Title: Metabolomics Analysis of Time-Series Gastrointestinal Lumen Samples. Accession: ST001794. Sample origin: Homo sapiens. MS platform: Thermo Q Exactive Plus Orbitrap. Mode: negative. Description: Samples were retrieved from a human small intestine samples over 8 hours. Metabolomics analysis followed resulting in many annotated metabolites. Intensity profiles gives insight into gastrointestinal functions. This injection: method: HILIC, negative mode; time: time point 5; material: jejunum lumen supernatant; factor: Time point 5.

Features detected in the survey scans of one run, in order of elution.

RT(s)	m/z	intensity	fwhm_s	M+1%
124	101.932	2.9e5	8	8
124	116.927	4.7e5	5	-
124	127.002	1.5e5	7	-
124	243.050	6.9e5	4	12
124	147.028	2.7e5	4	-
124	111.007	1.5e5	6	-
125	110.974	2.1e5	2	-
125	201.039	1.5e5	4	-
125	159.028	2.6e5	8	-
125	204.980	1.8e5	5	-
125	187.060	1.2e5	5	10
125	141.018	1.2e5	8	-
126	61.987	8.5e5	1	-
126	179.033	1.3e5	12	-
126	87.007	1.2e5	13	-
126	180.029	1.0e5	17	-
126	84.007	2.0e5	8	-
126	65.013	1.9e5	2	-
127	91.002	8.8e5	2	-
127	101.023	5.7e5	3	4
127	116.927	4.3e5	2	-
127	94.979	1.5e5	3	-
127	117.054	1.4e5	11	-
127	116.024	1.3e5	53	-
127	158.081	1.2e5	5	-
127	359.097	2.0e5	5	20
127	115.002	4.7e5	5	-
127	146.964	4.2e5	1	-
127	119.945	1.6e5	2	-
128	101.932	2.7e5	12	-
128	65.013	2.3e5	2	-
128	131.033	1.7e5	3	-
128	153.867	9.4e4	16	-
128	134.893	4.2e5	3	-
128	101.023	2.9e5	2	-
129	136.890	1.6e5	3	-
129	214.879	1.2e5	15	-
130	132.866	7.4e5	3	-
130	540.134	9.6e4	5	-
131	400.050	4.2e5	10	-
131	159.885	3.1e5	3	-
131	210.024	7.5e5	10	-
131	144.922	4.6e5	2	-
131	115.002	3.5e5	3	-
132	225.869	1.6e5	12	-
132	188.902	1.5e5	11	-
132	63.991	2.6e5	4	-
133	186.904	2.9e5	11	-
133	161.883	2.1e5	11	-
133	223.871	7.3e5	12	-
133	132.866	6.8e5	6	-
133	245.894	6.1e5	13	-
133	134.893	5.9e5	1	-
133	248.921	5.6e5	15	-
133	250.891	5.4e5	10	-
133	159.885	3.6e5	7	-
133	204.931	9.7e4	14	-
133	309.118	8.5e5	5	15
133	251.011	6.3e5	7	23
133	161.912	5.5e5	7	-
133	326.108	4.9e5	5	11
133	263.015	3.1e5	15	-
133	231.942	1.1e5	15	-
134	101.023	3.3e5	1	-
135	503.031	9.5e4	6	-
135	134.893	5.1e5	3	-
135	63.991	2.7e5	4	-
135	119.033	1.3e5	4	-
135	165.039	3.2e5	5	-
135	62.984	1.7e5	11	-
136	132.866	6.4e5	3	-
136	241.898	3.2e5	12	-
137	89.023	4.3e5	7	3
137	161.912	6.3e5	4	-
137	240.901	2.8e5	12	-
137	63.991	2.7e5	3	-
137	197.067	1.3e5	6	-
138	226.065	3.3e5	6	11
138	65.013	2.5e5	12	-
138	436.181	1.4e5	4	18
138	239.091	1.0e5	4	-
139	227.996	1.6e5	6	7
139	236.004	2.5e5	17	8
139	134.893	5.7e5	4	-
139	136.890	1.9e5	13	-
140	132.866	7.4e5	2	-
140	216.980	1.2e5	6	-
140	144.922	5.2e5	9	-
140	87.007	1.7e5	5	-
140	163.023	1.1e5	5	-
140	138.054	9.0e4	6	-
140	243.050	8.9e4	5	-
141	148.032	2.7e5	1	-
141	101.023	2.7e5	4	-
141	75.007	2.4e5	2	-
141	85.028	1.8e5	2	-
141	196.852	3.0e5	6	-
141	194.854	2.8e5	6	-
141	198.849	9.5e4	6	-
142	210.024	5.6e5	5	7
